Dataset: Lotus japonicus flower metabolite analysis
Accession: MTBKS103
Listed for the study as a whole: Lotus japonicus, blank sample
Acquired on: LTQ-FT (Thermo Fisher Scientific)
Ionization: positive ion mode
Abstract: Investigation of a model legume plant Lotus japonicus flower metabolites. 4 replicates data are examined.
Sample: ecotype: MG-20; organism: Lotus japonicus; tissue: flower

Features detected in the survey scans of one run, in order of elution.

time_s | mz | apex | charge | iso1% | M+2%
1436 | 512.236 | 6.1e4 | - | - | -
1436 | 252.217 | 3.9e4 | - | - | -
1436 | 420.223 | 2.5e4 | - | - | -
1438 | 283.177 | 6.0e4 | - | - | -
1438 | 391.285 | 2.0e4 | - | - | -
1438 | 611.161 | 1.8e4 | - | - | -
1439 | 568.239 | 6.8e4 | 1 | 30 | -
1439 | 505.208 | 1.8e4 | - | - | -
1440 | 533.202 | 3.4e4 | - | - | -
1440 | 643.318 | 3.2e4 | - | - | -
1440 | 279.157 | 8.7e4 | - | - | -
1440 | 388.255 | 5.6e4 | - | - | -
1440 | 660.345 | 4.2e4 | - | - | -
1442 | 949.263 | 8.4e4 | 1 | 45 | -
1442 | 754.220 | 2.3e4 | - | - | -
1443 | 426.234 | 9.3e4 | - | - | -
1443 | 475.218 | 3.3e4 | - | - | -
1443 | 861.246 | 3.1e4 | - | - | -
1444 | 457.207 | 5.2e4 | - | - | -
1444 | 997.320 | 2.0e4 | - | - | -
1444 | 295.093 | 1.9e4 | - | - | -
1444 | 301.140 | 1.4e4 | - | - | -
1445 | 531.150 | 5.0e4 | - | - | -
1445 | 580.254 | 1.8e4 | - | - | -
1446 | 609.182 | 8.2e4 | 1 | 35 | -
1446 | 514.286 | 5.5e4 | - | - | -
1446 | 736.319 | 3.6e4 | - | - | -
1446 | 519.241 | 2.1e4 | - | - | -
1447 | 283.174 | 6.2e4 | - | - | -
1447 | 497.200 | 2.7e4 | - | - | -
1447 | 416.286 | 1.3e4 | - | - | -
1448 | 512.234 | 1.9e4 | - | - | -
1449 | 305.158 | 1.1e5 | - | - | -
1449 | 297.098 | 3.0e4 | - | - | -
1449 | 285.210 | 1.4e4 | - | - | -
1450 | 1179.320 | 8.4e4 | 1 | 50 | -
1450 | 252.217 | 4.9e4 | - | - | -
1450 | 250.209 | 4.6e4 | - | - | -
1451 | 271.188 | 4.3e4 | - | - | -
1451 | 601.153 | 5.1e4 | - | - | -
1452 | 284.207 | 1.5e5 | - | - | -
1452 | 1304.400 | 3.3e4 | - | - | -
1452 | 283.175 | 1.8e4 | - | - | -
1452 | 579.207 | 1.5e4 | - | - | -
1452 | 207.159 | 1.4e4 | - | - | -
1452 | 579.136 | 1.3e4 | - | - | -
1453 | 301.140 | 1.4e4 | - | - | -
1454 | 250.209 | 6.1e4 | - | - | -
1454 | 1303.397 | 4.6e4 | - | - | -
1454 | 887.228 | 1.7e4 | - | - | -
1455 | 277.140 | 5.7e4 | - | - | -
1455 | 725.230 | 1.5e5 | - | - | -
1455 | 266.233 | 1.3e5 | 1 | 19 | -
1455 | 350.145 | 1.2e5 | 1 | 18 | -
1455 | 433.113 | 1.1e5 | 1 | 23 | -
1455 | 580.151 | 2.1e4 | - | - | -
1456 | 367.171 | 2.1e4 | - | - | -
1457 | 372.260 | 8.3e4 | - | - | -
1457 | 1160.347 | 5.2e4 | - | - | -
1457 | 726.234 | 5.1e4 | - | - | -
1458 | 279.155 | 9.1e4 | - | - | -
1458 | 1202.395 | 2.0e4 | - | - | -
1459 | 256.176 | 4.0e4 | - | - | -
1459 | 305.157 | 2.4e4 | - | - | -
1459 | 261.131 | 2.1e4 | - | - | -
1459 | 391.285 | 1.6e4 | - | - | -
1460 | 283.176 | 5.6e4 | - | - | -
1460 | 473.181 | 2.6e4 | - | - | -
1460 | 301.140 | 6.1e4 | - | - | -
1461 | 1074.242 | 2.8e4 | - | - | -
1462 | 496.108 | 6.0e4 | - | - | -
1462 | 641.173 | 3.7e4 | - | - | -
1462 | 868.254 | 2.5e4 | - | - | -
1463 | 277.140 | 6.9e4 | - | - | -
1463 | 540.172 | 4.6e4 | - | - | -
1464 | 609.183 | 3.5e4 | - | - | -
1464 | 239.149 | 1.9e4 | - | - | -
1465 | 616.355 | 3.4e4 | - | - | -
1465 | 1008.196 | 1.7e4 | - | - | -
1466 | 240.179 | 1.3e5 | - | - | -
1466 | 267.236 | 1.9e4 | - | - | -
1468 | 517.096 | 9.2e4 | 1 | 23 | -
1468 | 497.121 | 7.3e4 | 1 | 42 | -
1468 | 261.131 | 2.1e4 | - | - | -
1469 | 1483.331 | 8.0e4 | 1 | 61 | -
1469 | 252.217 | 3.2e4 | - | - | -
1470 | 1034.279 | 2.3e4 | - | - | -
1470 | 207.159 | 1.4e4 | - | - | -
1471 | 1013.210 | 3.9e4 | - | - | -
1471 | 452.286 | 3.7e4 | - | - | -
1472 | 295.129 | 7.6e4 | - | - | -
1473 | 611.234 | 2.4e4 | - | - | -
1473 | 391.285 | 1.8e4 | - | - | -
1474 | 266.233 | 1.1e5 | - | - | -
1474 | 1336.390 | 3.5e4 | - | - | -
1474 | 338.135 | 2.7e4 | - | - | -
1474 | 628.262 | 2.3e4 | - | - | -
1475 | 252.217 | 1.1e5 | - | - | -
1475 | 1352.413 | 6.6e4 | 1 | 69 | -
1475 | 1233.355 | 4.0e4 | 1 | 70 | -
1475 | 1357.369 | 3.6e4 | - | - | -
1475 | 308.116 | 3.5e4 | - | - | -
1475 | 283.175 | 1.8e4 | - | - | -
1476 | 863.231 | 1.1e5 | - | - | -
1476 | 321.108 | 1.2e5 | - | - | -
1476 | 284.207 | 1.0e5 | - | - | -
1477 | 433.113 | 4.6e4 | - | - | -
1477 | 344.228 | 4.6e4 | - | - | -
1477 | 886.337 | 4.2e4 | - | - | -
1477 | 448.218 | 2.6e4 | - | - | -
1477 | 261.131 | 2.0e4 | - | - | -
1478 | 858.305 | 7.2e4 | 1 | 49 | -
1478 | 250.209 | 1.6e4 | - | - | -
1479 | 284.207 | 9.1e4 | - | - | -
1479 | 880.476 | 4.6e4 | - | - | -
1479 | 301.140 | 1.9e4 | - | - | -
1480 | 262.128 | 1.5e5 | - | - | -
1480 | 305.159 | 7.8e4 | - | - | -
1480 | 673.187 | 2.3e4 | - | - | -
1480 | 266.233 | 1.2e5 | - | - | -
1480 | 863.450 | 2.2e4 | - | - | -
1480 | 295.267 | 8.7e4 | - | - | -
1481 | 249.206 | 8.4e4 | - | - | -
1481 | 207.159 | 1.9e4 | - | - | -
1481 | 957.196 | 3.5e4 | - | - | -
1482 | 388.254 | 5.6e4 | - | - | -
1482 | 758.383 | 1.8e4 | - | - | -
1483 | 284.207 | 9.9e4 | - | - | -
1483 | 267.236 | 1.9e4 | - | - | -
1484 | 354.176 | 4.2e4 | - | - | -
1484 | 758.288 | 3.1e4 | - | - | -
1485 | 277.141 | 7.4e4 | - | - | -
1485 | 1129.400 | 7.4e4 | 1 | 48 | -
1485 | 301.140 | 1.9e4 | - | - | -
1485 | 285.210 | 1.5e4 | - | - | -
1486 | 531.150 | 4.5e4 | - | - | -
1487 | 487.085 | 9.3e4 | - | - | -
1487 | 612.323 | 3.3e4 | - | - | -
1487 | 667.297 | 2.1e4 | - | - | -
1488 | 252.216 | 1.2e5 | - | - | -
1489 | 283.175 | 5.6e4 | - | - | -
1490 | 580.167 | 2.3e4 | - | - | -
1490 | 277.138 | 6.3e4 | - | - | -
1491 | 1217.416 | 3.6e4 | - | - | -
1492 | 249.206 | 8.5e4 | - | - | -
1492 | 510.161 | 5.7e4 | - | - | -
1493 | 930.171 | 2.3e4 | - | - | -
1496 | 344.229 | 1.3e5 | - | - | -
1496 | 427.197 | 3.6e4 | - | - | -
1496 | 465.125 | 1.5e4 | - | - | -
1497 | 266.233 | 1.1e5 | - | - | -
1497 | 891.294 | 2.8e4 | - | - | -
1498 | 466.098 | 8.7e4 | - | - | -
1498 | 249.206 | 8.4e4 | - | - | -
1499 | 279.155 | 3.2e4 | - | - | -
1499 | 1393.298 | 8.9e4 | 1 | 79 | 36
1499 | 240.180 | 1.7e4 | - | - | -
1500 | 277.138 | 4.3e4 | - | - | -
1500 | 929.162 | 1.0e5 | - | - | -
1501 | 946.227 | 3.2e4 | - | - | -
1501 | 260.113 | 4.9e4 | - | - | -
1501 | 252.087 | 3.7e4 | - | - | -
1502 | 301.141 | 3.3e4 | - | - | -
1502 | 948.675 | 3.6e4 | - | - | -
1503 | 468.110 | 4.9e4 | - | - | -
1503 | 953.187 | 2.4e4 | - | - | -
1506 | 619.203 | 4.4e4 | - | - | -
1506 | 488.089 | 2.3e4 | - | - | -
1506 | 283.175 | 1.5e4 | - | - | -
1507 | 682.181 | 2.4e4 | - | - | -
1507 | 261.131 | 2.0e4 | - | - | -
1508 | 665.283 | 5.3e4 | - | - | -
1508 | 654.240 | 2.7e4 | - | - | -
1509 | 239.149 | 1.2e5 | - | - | -
1509 | 480.180 | 1.2e5 | 1 | 26 | -
1509 | 877.393 | 3.7e4 | - | - | -
1510 | 509.129 | 5.5e4 | 1 | 31 | -
1510 | 894.420 | 4.8e4 | 1 | 42 | -
1510 | 207.159 | 1.8e4 | - | - | -
1510 | 328.233 | 1.1e5 | - | - | -
1510 | 285.211 | 4.4e4 | - | - | -
1511 | 828.293 | 3.5e4 | - | - | -
1511 | 793.256 | 2.7e4 | - | - | -
1511 | 658.275 | 1.7e4 | - | - | -
1511 | 266.233 | 1.2e5 | - | - | -
1511 | 658.293 | 2.9e4 | - | - | -
1512 | 284.207 | 9.6e4 | - | - | -
1512 | 494.196 | 8.6e4 | - | - | -
1513 | 388.254 | 5.7e4 | - | - | -
1513 | 635.256 | 9.8e4 | - | - | -
1513 | 249.206 | 7.9e4 | - | - | -
1513 | 652.282 | 7.6e4 | - | - | -
1513 | 657.237 | 1.4e4 | - | - | -
1513 | 688.282 | 1.4e4 | - | - | -
1514 | 1116.334 | 8.4e4 | 1 | 51 | -
1515 | 875.260 | 5.4e4 | - | - | -
1515 | 636.259 | 3.0e4 | - | - | -
1515 | 868.290 | 2.4e4 | - | - | -
1516 | 266.233 | 1.2e5 | 1 | 20 | -
1516 | 484.239 | 9.8e4 | 1 | 22 | -
